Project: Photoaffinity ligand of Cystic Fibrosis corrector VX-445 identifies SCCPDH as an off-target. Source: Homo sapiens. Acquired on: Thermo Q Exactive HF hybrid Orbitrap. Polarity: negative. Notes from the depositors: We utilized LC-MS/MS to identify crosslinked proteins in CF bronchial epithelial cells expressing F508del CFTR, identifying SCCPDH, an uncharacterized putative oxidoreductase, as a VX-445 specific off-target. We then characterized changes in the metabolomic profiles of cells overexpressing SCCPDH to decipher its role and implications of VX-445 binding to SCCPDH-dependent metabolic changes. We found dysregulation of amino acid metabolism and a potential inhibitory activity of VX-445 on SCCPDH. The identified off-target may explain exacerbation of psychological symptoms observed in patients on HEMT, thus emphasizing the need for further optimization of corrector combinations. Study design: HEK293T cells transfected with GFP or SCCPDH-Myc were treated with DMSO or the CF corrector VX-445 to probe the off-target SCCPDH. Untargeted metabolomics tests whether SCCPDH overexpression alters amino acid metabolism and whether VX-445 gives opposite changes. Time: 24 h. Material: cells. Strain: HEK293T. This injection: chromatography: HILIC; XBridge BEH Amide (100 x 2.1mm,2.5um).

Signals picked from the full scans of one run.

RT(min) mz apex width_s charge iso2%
17.14 89.024 2.1e5 12 - -
17.14 132.867 1.1e5 6 - -
17.14 109.040 4.8e4 20 - -
17.17 132.867 1.0e5 1 - -
17.17 90.010 5.7e4 2 - -
17.17 191.019 9.2e4 16 - -
17.19 134.047 7.0e4 5 - -
17.19 95.025 4.0e4 27 - -
17.19 132.867 1.1e5 2 - -
17.20 109.040 4.5e4 4 - -
17.20 91.030 3.4e4 4 - -
17.20 158.978 2.7e4 285 - -
17.21 132.867 1.0e5 3 - -
17.21 90.010 6.2e4 11 - -
17.21 146.938 4.7e4 4 - -
17.23 112.985 2.3e5 8 - -
17.24 106.041 7.8e4 3 - -
17.25 116.928 7.7e4 13 - -
17.27 134.047 6.8e4 3 - -
17.28 107.024 6.2e4 2 - -
17.28 132.867 1.1e5 4 - -
17.28 146.965 6.8e4 11 - -
17.29 146.938 4.8e4 3 - -
17.29 190.928 6.7e4 1 - -
17.29 91.030 3.6e4 25 - -
17.30 109.040 4.8e4 7 - -
17.31 78.959 8.9e4 4 - -
17.31 95.025 3.8e4 4 - -
17.35 132.867 1.0e5 1 - -
17.35 191.019 8.3e4 17 - -
17.35 104.025 4.8e4 9 - -
17.36 90.010 6.2e4 6 - -
17.36 107.025 6.0e4 10 - -
17.37 174.956 2.2e5 3 - -
17.37 95.025 3.9e4 6 - -
17.38 78.959 9.4e4 4 - -
17.38 146.938 4.8e4 35 - -
17.40 89.024 2.1e5 13 - -
17.40 106.041 9.3e4 11 - -
17.40 83.025 3.4e4 36 - -
17.41 90.010 6.0e4 4 - -
17.42 112.985 2.3e5 18 - -
17.42 116.928 7.0e4 2 - -
17.42 116.025 3.0e4 63 - -
17.44 190.928 7.3e4 6 - -
17.44 78.959 9.3e4 7 - -
17.45 116.928 7.6e4 3 - -
17.47 132.867 1.1e5 4 - -
17.47 134.047 7.1e4 27 - -
17.47 190.928 6.8e4 2 - -
17.49 174.956 2.2e5 9 - -
17.50 106.041 7.2e4 2 - -
17.50 107.025 6.3e4 9 1 -
17.50 95.025 3.8e4 8 - -
17.50 132.867 9.8e4 1 - -
17.50 90.010 5.7e4 2 - -
17.51 146.965 7.2e4 16 - -
17.51 121.040 3.9e4 39 - -
17.52 190.928 7.1e4 6 - -
17.53 89.024 1.9e5 3 - -
17.53 107.025 5.9e4 3 - -
17.57 90.010 6.6e4 3 - -
17.57 132.867 1.1e5 6 - -
17.59 174.956 2.2e5 4 - -
17.59 116.928 7.7e4 1 - -
17.59 191.019 7.9e4 8 - -
17.61 190.928 7.2e4 1 1 -
17.61 78.959 8.8e4 1 - -
17.61 107.025 6.1e4 4 - -
17.62 235.926 9.0e4 721 1 -
17.62 207.931 3.6e4 264 - -
17.62 190.928 6.8e4 2 - -
17.62 121.040 3.7e4 11 - -
17.63 116.928 8.0e4 4 - -
17.64 89.024 1.9e5 7 - -
17.64 90.010 6.1e4 4 - -
17.65 78.959 8.7e4 3 - -
17.66 190.928 6.9e4 2 1 -
17.68 107.025 6.0e4 3 - -
17.68 91.030 3.3e4 4 - -
17.69 78.959 9.2e4 3 - -
17.70 174.956 2.1e5 6 - -
17.70 132.867 1.1e5 2 - -
17.70 106.041 9.7e4 8 - -
17.70 90.010 6.2e4 5 - -
17.71 107.025 6.1e4 3 - -
17.71 104.025 5.0e4 2 1 -
17.72 190.928 7.2e4 5 - -
17.74 112.985 2.4e5 9 - -
17.74 89.024 1.9e5 6 - -
17.74 104.025 4.9e4 3 - -
17.75 96.970 2.4e5 4 - -
17.76 107.025 5.6e4 1 - -
17.77 78.959 9.0e4 15 - -
17.77 191.019 7.6e4 11 - -
17.78 104.025 5.2e4 15 - -
17.79 190.928 6.7e4 7 - -
17.79 90.010 6.1e4 6 - -
17.80 174.956 2.0e5 2 - -
17.80 132.867 1.0e5 2 - -
17.80 96.970 2.4e5 21 - -
17.82 116.928 7.5e4 3 - -
17.83 112.985 2.4e5 5 - -
17.83 89.024 2.0e5 3 - -
17.83 109.040 4.7e4 15 - -
17.83 146.966 6.5e4 1 - -
17.86 116.928 7.8e4 1 - -
17.87 107.025 6.2e4 12 - -
17.87 132.867 1.2e5 7 - -
17.89 190.928 7.1e4 5 - -
17.90 106.041 8.5e4 12 - -
17.90 89.024 2.0e5 12 - -
17.90 134.047 6.9e4 24 - -
17.91 174.956 2.1e5 10 - -
17.91 95.025 4.0e4 29 - -
17.93 164.957 3.3e4 32 - -
17.97 190.928 6.7e4 7 - -
17.98 106.041 9.8e4 4 - -
17.99 146.965 8.0e4 15 - -
17.99 116.928 7.6e4 4 - -
18.01 91.030 3.2e4 2 - -
18.02 191.019 6.6e4 2 - -
18.03 116.928 7.2e4 3 - -
18.03 146.938 4.7e4 18 - -
18.04 78.959 8.3e4 3 - -
18.05 132.867 1.1e5 3 - -
18.05 89.024 1.8e5 4 - -
18.05 174.956 1.9e5 6 - -
18.07 89.024 1.9e5 1 - -
18.08 112.985 2.4e5 14 - -
18.08 106.041 9.1e4 10 - -
18.08 190.928 6.5e4 11 - -
18.09 132.867 1.1e5 2 - -
18.09 134.864 6.5e4 784 - -
18.09 116.928 7.8e4 3 - -
18.10 78.959 8.3e4 3 - -
18.12 132.867 1.1e5 2 - -
18.12 146.965 8.0e4 10 - -
18.13 90.010 6.4e4 10 - -
18.15 96.970 2.4e5 8 - -
18.15 116.928 7.2e4 2 - -
18.15 174.956 1.9e5 3 - -
18.16 134.047 5.9e4 2 - -
18.16 132.867 1.1e5 6 - -
18.19 134.047 6.5e4 2 - -
18.20 107.025 5.7e4 4 - -
18.20 112.985 2.4e5 6 - -
18.20 116.928 7.2e4 1 - -
18.20 106.041 7.1e4 2 - -
18.21 91.030 3.6e4 17 - -
18.21 90.010 6.0e4 4 - -
18.22 78.959 8.6e4 10 - -
18.24 116.928 7.6e4 3 - -
18.26 174.956 1.8e5 4 - -
18.26 116.928 7.2e4 4 - -
18.26 191.019 6.5e4 3 - -
18.26 107.025 5.6e4 2 - -
18.27 132.867 1.1e5 2 - -
18.28 107.025 6.0e4 2 - -
18.29 96.970 2.3e5 7 - -
18.30 112.985 2.4e5 7 - -
18.30 174.956 1.9e5 4 - -
18.33 146.965 8.0e4 7 - -
18.33 90.010 6.1e4 9 1 -
18.33 116.928 7.3e4 3 - -
18.34 106.041 7.5e4 9 1 -
18.34 191.019 5.9e4 3 1 -
18.35 132.867 1.1e5 2 - -
18.36 89.024 2.0e5 18 - -
18.36 174.956 1.8e5 3 - -
18.37 78.959 8.6e4 4 - -
18.38 132.867 1.1e5 3 - -
18.38 96.970 2.3e5 10 - -
18.39 106.041 7.8e4 2 - -
18.39 107.025 6.0e4 5 - -
18.40 174.956 1.8e5 4 - -
18.40 116.928 7.7e4 7 - -
18.40 90.010 6.2e4 1 - -
18.43 146.965 7.9e4 16 - -
18.44 90.010 6.3e4 4 - -
18.45 134.047 6.7e4 1 - -
18.45 107.025 6.2e4 6 - -
18.45 190.928 6.7e4 19 - -
18.45 84.009 2.9e4 396 - -
18.48 191.019 5.9e4 5 - -
18.48 134.047 6.3e4 5 - -
18.50 90.010 6.0e4 3 - -
18.51 174.956 1.8e5 8 - -
18.51 106.041 7.9e4 6 - -
18.53 132.867 1.1e5 3 - -
18.53 90.010 6.4e4 7 1 -
18.53 116.928 6.9e4 2 - -
18.56 116.025 2.9e4 364 - -
18.56 89.024 1.9e5 8 - -
18.56 104.025 4.7e4 3 - -
18.56 109.040 4.4e4 25 - -
18.58 132.867 1.1e5 2 - -
18.58 106.041 7.5e4 9 - -
18.58 107.025 5.9e4 5 - -
18.60 96.970 2.2e5 5 - -
18.60 89.024 2.0e5 9 - -
18.61 112.985 2.4e5 3 - -
18.63 190.928 6.6e4 17 1 -
18.65 107.025 5.9e4 3 - -
18.66 90.010 5.9e4 4 - -
18.67 146.965 8.0e4 3 - -
18.67 191.019 5.6e4 2 - -
18.70 162.839 3.1e4 160 - -
18.71 116.928 8.0e4 18 - -
18.71 90.010 5.9e4 3 1 -
18.71 112.985 2.4e5 5 - -
18.72 174.956 1.8e5 10 - -
18.72 146.965 7.5e4 2 - -
18.73 132.867 1.1e5 3 - -
18.75 132.867 1.1e5 5 - -
18.75 107.025 5.8e4 4 - -
18.75 89.024 1.9e5 2 - -
18.76 104.025 4.6e4 3 - -
18.78 90.010 6.0e4 7 - -
18.79 112.985 2.4e5 6 - -
18.80 191.019 5.7e4 18 - -
18.81 106.041 9.7e4 20 - -
18.81 96.970 2.3e5 5 - -
18.82 174.956 1.7e5 2 - -
18.82 132.867 1.0e5 2 - -
18.82 107.025 5.8e4 3 - -
18.85 91.030 3.6e4 52 - -
18.86 89.024 2.1e5 19 - -
18.86 112.985 2.4e5 3 - -
18.86 96.970 2.1e5 2 - -
18.86 174.956 1.7e5 3 - -
18.89 132.867 1.1e5 1 - -
18.89 146.965 8.4e4 14 - -
18.89 90.010 5.8e4 8 - -
18.90 96.970 2.2e5 2 - -
18.90 107.025 5.8e4 12 - -
18.91 78.959 7.6e4 3 - -
18.93 134.047 7.2e4 22 - -
18.94 132.867 1.2e5 3 - -
18.94 96.970 2.2e5 5 - -
18.94 174.956 1.7e5 4 - -
18.94 146.965 7.8e4 2 - -
18.94 104.025 4.8e4 12 - -
18.96 146.965 7.9e4 2 - -
18.97 132.867 1.1e5 3 - -
18.97 109.040 4.1e4 2 - -
18.99 146.965 7.9e4 3 - -
19.00 90.010 5.6e4 2 - -
19.00 96.970 2.2e5 7 - -
19.00 190.928 6.4e4 8 - -
19.00 121.040 4.0e4 87 - -
19.02 116.928 7.4e4 15 - -
19.05 136.862 3.6e4 725 - -
19.07 146.965 8.2e4 7 - -
19.07 107.025 6.0e4 3 - -
19.07 112.985 2.4e5 2 - -
19.09 89.024 1.8e5 4 - -
19.09 90.010 6.0e4 7 - -
19.09 78.959 8.2e4 10 - -
19.10 109.040 4.5e4 13 - -
19.12 112.985 2.4e5 4 - -
19.12 190.928 6.2e4 9 - -
19.13 96.970 2.2e5 2 - -
19.13 191.019 4.8e4 115 - -
19.15 134.047 6.3e4 6 - -
19.15 78.959 7.4e4 1 - -
19.15 104.025 4.8e4 9 1 -
19.15 89.024 1.9e5 8 - -
19.16 106.041 8.2e4 1 1 -
19.17 90.010 6.3e4 4 - -
19.17 78.959 8.1e4 3 - -
19.18 132.867 1.1e5 1 - -
19.18 96.970 2.1e5 7 - -
19.18 146.965 8.5e4 11 - -
19.19 104.025 4.4e4 2 - -
19.19 190.928 5.9e4 3 - -
19.22 104.025 4.7e4 3 - -
19.22 132.867 1.1e5 3 - -
19.25 90.010 5.7e4 7 - -
19.25 174.956 1.6e5 2 - -
19.25 107.024 6.1e4 2 - -
19.26 132.867 1.2e5 4 - -
19.27 96.970 2.1e5 4 - -
19.27 78.959 7.8e4 19 - -
19.27 107.025 5.6e4 4 - -
19.28 174.956 1.6e5 3 - -
19.31 91.030 3.7e4 17 - -
19.31 90.010 6.1e4 7 - -
19.31 104.025 5.0e4 22 1 -
19.33 116.928 7.6e4 8 - -
19.33 134.047 6.8e4 13 - -
19.34 132.867 1.1e5 2 - -
19.36 96.970 2.1e5 4 - -
19.37 174.956 1.7e5 7 - -
19.37 190.928 6.4e4 12 - -
19.37 146.965 8.2e4 2 - -
19.40 96.970 2.1e5 2 - -
19.42 107.025 6.0e4 8 - -
19.44 116.928 7.3e4 4 - -
19.44 174.956 1.6e5 2 - -
19.44 107.025 5.5e4 1 - -
19.45 96.970 2.1e5 3 - -
19.46 90.010 5.8e4 5 - -
19.47 107.025 5.3e4 1 - -
19.48 174.956 1.6e5 2 - -
19.50 96.970 2.0e5 1 - -
19.50 132.867 1.1e5 8 - -
19.51 116.928 7.9e4 15 - -
19.53 96.970 2.1e5 3 - -
19.53 89.024 1.9e5 6 - -
19.53 174.956 1.6e5 3 - -
19.54 190.928 6.6e4 399 - -
19.55 132.867 1.0e5 1 - -
19.55 78.959 7.2e4 2 - -
19.56 96.970 2.1e5 6 - -
19.57 89.024 1.8e5 3 - -
19.58 174.956 1.6e5 2 - -
19.59 146.965 8.8e4 21 - -
19.59 91.030 3.6e4 28 - -
19.60 134.047 6.5e4 5 - -
19.62 78.959 7.8e4 5 - -
19.63 89.025 2.0e5 2 - -
19.65 89.024 1.8e5 4 - -
19.66 174.956 1.6e5 2 - -
19.66 134.047 6.3e4 7 - -
19.68 89.024 1.8e5 3 - -
19.70 96.970 2.1e5 4 - -
19.71 132.867 1.1e5 5 - -
19.71 90.010 6.0e4 22 - -
19.73 89.024 1.7e5 1 - -
19.75 83.025 3.8e4 261 - -
19.75 96.970 2.0e5 3 - -
19.77 174.956 1.5e5 1 - -
19.78 174.956 1.5e5 1 - -
19.79 96.970 2.1e5 7 - -
19.79 107.025 5.8e4 23 - -
19.79 121.040 3.8e4 81 - -
19.81 116.928 7.4e4 8 - -
19.81 89.024 1.8e5 3 - -
19.81 207.931 2.9e4 151 - -
19.81 94.005 2.7e4 449 - -
19.84 78.959 7.5e4 11 - -
19.84 146.965 8.3e4 2 - -
19.86 174.956 1.6e5 6 - -
19.87 107.025 5.5e4 1 - -
19.88 146.965 8.7e4 12 - -
19.91 132.867 1.1e5 9 - -
19.91 107.025 6.0e4 6 - -
19.91 174.956 1.5e5 2 - -
19.94 96.970 2.0e5 6 - -
19.95 132.867 1.1e5 2 - -
19.97 134.047 6.7e4 24 1 -
19.97 90.010 5.8e4 20 - -
19.99 134.865 4.3e4 736 - -
20.00 89.024 1.8e5 15 - -
20.00 106.041 9.2e4 2 - -
20.03 116.928 7.3e4 12 - -
20.03 107.025 5.8e4 4 - -
20.04 96.970 2.0e5 8 - -
20.04 91.030 3.3e4 1 - -
20.05 132.867 1.1e5 4 - -
20.06 107.025 5.8e4 20 - -
20.07 116.928 7.6e4 5 - -
20.11 104.025 4.6e4 26 - -
20.12 109.040 4.5e4 54 - -
20.12 132.867 1.1e5 2 - -
20.13 162.839 3.6e4 112 - -
20.15 96.970 2.1e5 8 - -
20.18 174.956 1.5e5 4 - -
20.19 132.867 1.1e5 4 - -
20.21 89.024 1.8e5 1 - -
20.21 78.959 7.6e4 17 - -
20.23 174.956 1.4e5 5 - -
20.23 132.867 1.1e5 6 - -
20.23 134.047 6.6e4 26 - -
20.24 90.010 5.7e4 3 - -
20.28 90.010 6.2e4 4 1 -
20.29 96.970 2.0e5 6 - -
20.31 174.956 1.5e5 4 - -
20.33 96.970 1.9e5 3 - -
20.33 89.024 1.8e5 11 - -
20.34 78.959 7.3e4 5 - -
20.34 104.025 4.2e4 6 - -
20.37 174.956 1.4e5 2 - -
20.39 174.956 1.5e5 5 - -
20.39 107.025 5.6e4 2 - -
20.40 132.867 1.1e5 6 - -
20.40 90.010 5.9e4 6 - -
20.40 96.970 2.0e5 6 - -
20.42 107.025 5.6e4 6 - -
20.44 91.030 3.7e4 341 - -
20.44 78.959 7.3e4 20 - -
20.47 89.024 1.8e5 5 - -
20.47 164.957 3.9e4 472 - -
20.48 146.965 8.8e4 34 - -
20.51 104.025 5.0e4 14 - -
20.51 89.024 1.8e5 8 - -
20.51 132.867 1.1e5 6 - -
20.54 96.970 2.0e5 10 - -
20.54 90.010 5.5e4 14 - -
